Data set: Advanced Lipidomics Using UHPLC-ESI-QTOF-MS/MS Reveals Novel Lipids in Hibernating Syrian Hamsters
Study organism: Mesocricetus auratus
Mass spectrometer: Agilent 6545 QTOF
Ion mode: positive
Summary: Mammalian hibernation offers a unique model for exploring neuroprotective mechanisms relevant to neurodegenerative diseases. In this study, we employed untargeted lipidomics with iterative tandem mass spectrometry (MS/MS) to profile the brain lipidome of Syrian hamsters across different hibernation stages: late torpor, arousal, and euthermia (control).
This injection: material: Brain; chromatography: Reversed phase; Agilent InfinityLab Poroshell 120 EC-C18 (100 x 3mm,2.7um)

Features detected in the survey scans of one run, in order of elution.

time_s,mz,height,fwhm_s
773,169.170,5.9e2,12
773,779.688,5.6e2,6
773,655.634,5.2e2,4
774,843.710,5.1e2,8
775,1332.431,6.7e2,3
775,894.794,6.0e2,18
775,842.709,4.8e2,15
775,468.389,1.7e3,415
775,665.460,4.5e2,29
775,210.197,5.2e2,4
776,805.702,7.1e2,10
777,371.162,6.3e2,9
777,142.140,5.3e2,4
777,388.317,4.8e2,11
778,151.096,6.3e2,12
778,624.624,4.5e2,8
778,738.743,7.9e2,5
778,831.718,6.3e2,5
779,724.718,5.5e2,5
779,962.910,6.1e2,8
779,782.770,7.1e2,6
779,996.834,5.5e2,3
779,712.656,4.7e2,6
780,312.362,4.9e2,2
780,445.381,4.9e2,10
780,702.536,4.6e2,18
780,456.285,4.5e2,25
780,1465.415,2.0e3,3
780,723.640,9.8e2,4
780,907.807,7.1e2,16
780,670.632,4.7e2,5
780,898.753,1.2e3,11
780,1425.389,8.7e2,4
780,1424.388,6.1e2,4
781,711.660,6.6e2,6
781,603.534,4.7e2,4
781,679.670,1.0e3,20
781,725.653,5.6e2,4
781,119.089,5.5e2,3
781,876.860,4.4e2,5
783,1041.827,5.0e2,9
783,897.749,1.9e3,12
783,793.702,6.2e2,12
784,118.123,5.8e2,18
784,856.723,5.0e2,11
784,767.689,5.6e2,22
785,820.722,4.9e2,10
785,142.141,5.7e2,4
785,607.018,5.2e2,13
786,104.107,4.8e2,25
786,819.718,7.8e2,13
787,112.095,7.9e2,34
788,128.126,5.7e2,4
788,339.001,5.5e2,23
788,680.676,5.7e2,19
789,845.733,6.2e2,6
789,1501.406,5.6e2,4
789,1539.433,1.2e3,4
789,752.759,5.3e2,5
789,1540.434,2.0e3,3
789,100.112,5.7e2,12
789,615.487,5.1e2,32
789,463.317,4.5e2,12
790,1499.408,6.5e2,4
790,216.959,4.8e2,6
790,377.330,5.7e2,47
790,1502.404,5.0e2,2
790,782.769,4.6e2,6
791,781.703,1.9e3,6
791,740.675,1.0e3,7
792,100.076,5.5e2,16
792,169.170,5.6e2,41
793,741.679,5.1e2,7
793,285.030,5.0e2,23
793,572.452,4.8e2,17
793,808.722,7.9e2,7
793,766.692,8.4e2,4
793,391.351,7.9e2,14
794,143.125,4.6e2,13
794,807.719,1.5e3,8
794,693.687,1.3e3,18
794,541.451,4.7e2,42
795,870.740,6.5e2,15
795,300.202,8.3e2,39
795,875.695,4.9e2,12
795,877.846,6.5e2,5
795,357.147,6.4e2,14
795,797.664,5.0e2,9
795,935.840,4.5e2,12
796,792.709,7.8e2,10
796,833.736,1.9e3,9
796,479.405,4.9e2,24
797,405.369,5.0e2,2
798,197.081,5.6e2,3
798,198.994,4.7e2,8
799,859.750,1.4e3,10
799,938.802,5.3e2,4
799,925.780,1.7e3,14
799,923.012,1.6e3,279
799,1613.455,7.9e2,4
